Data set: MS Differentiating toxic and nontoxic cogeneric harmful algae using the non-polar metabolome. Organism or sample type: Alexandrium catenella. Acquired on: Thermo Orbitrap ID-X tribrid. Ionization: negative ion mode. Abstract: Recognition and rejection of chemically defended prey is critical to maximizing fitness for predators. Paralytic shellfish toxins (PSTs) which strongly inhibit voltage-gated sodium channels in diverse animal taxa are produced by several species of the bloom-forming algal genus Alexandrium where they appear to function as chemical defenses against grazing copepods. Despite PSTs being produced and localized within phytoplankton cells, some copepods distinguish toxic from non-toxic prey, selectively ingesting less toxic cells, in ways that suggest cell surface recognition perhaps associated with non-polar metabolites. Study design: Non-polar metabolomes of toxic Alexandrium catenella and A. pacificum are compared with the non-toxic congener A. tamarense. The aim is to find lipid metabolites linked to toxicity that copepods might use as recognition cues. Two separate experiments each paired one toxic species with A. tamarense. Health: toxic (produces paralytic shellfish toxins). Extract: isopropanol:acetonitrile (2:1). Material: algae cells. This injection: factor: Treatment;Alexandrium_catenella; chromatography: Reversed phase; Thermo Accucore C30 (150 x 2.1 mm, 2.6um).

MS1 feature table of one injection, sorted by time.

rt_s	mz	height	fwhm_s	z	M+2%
266	910.591	9.6e4	4	-	-
266	351.008	8.0e4	22	-	-
268	689.511	1.8e5	6	1	-
268	774.479	1.5e5	8	-	-
268	915.546	1.5e5	8	1	-
268	449.007	8.6e4	19	-	-
268	1213.985	2.0e5	5	1	35
268	688.425	1.7e5	3	1	-
268	231.932	1.3e5	4	-	-
268	706.436	1.2e5	3	1	-
268	751.490	1.2e5	4	-	-
268	801.557	9.9e4	6	-	-
269	902.567	4.5e5	4	1	13
269	815.506	3.7e5	7	-	-
269	909.509	1.9e5	5	1	-
269	172.830	1.2e5	3	-	-
269	798.537	3.9e5	5	1	-
269	837.530	2.8e5	3	1	29
269	485.274	2.6e5	3	-	-
269	170.833	2.5e5	3	-	-
269	529.281	2.0e5	3	-	-
269	1548.076	1.8e5	3	1	58
269	987.525	1.6e5	3	-	-
269	168.836	1.4e5	3	-	-
269	1522.061	1.4e5	4	1	-
269	959.626	1.2e5	21	1	-
269	762.529	1.2e5	4	-	-
269	1193.668	1.1e5	3	1	-
269	728.514	9.9e4	4	1	-
269	1005.668	9.9e4	9	-	-
270	819.530	3.0e5	3	1	-
270	1080.634	2.6e5	4	1	33
270	863.545	2.6e5	3	1	37
270	439.252	2.0e5	3	-	-
270	951.621	1.2e5	4	1	-
270	744.519	8.3e4	2	-	-
270	408.991	7.7e4	44	-	-
270	666.404	2.4e5	3	1	-
270	602.455	2.4e5	3	1	39
270	977.637	1.8e5	11	1	-
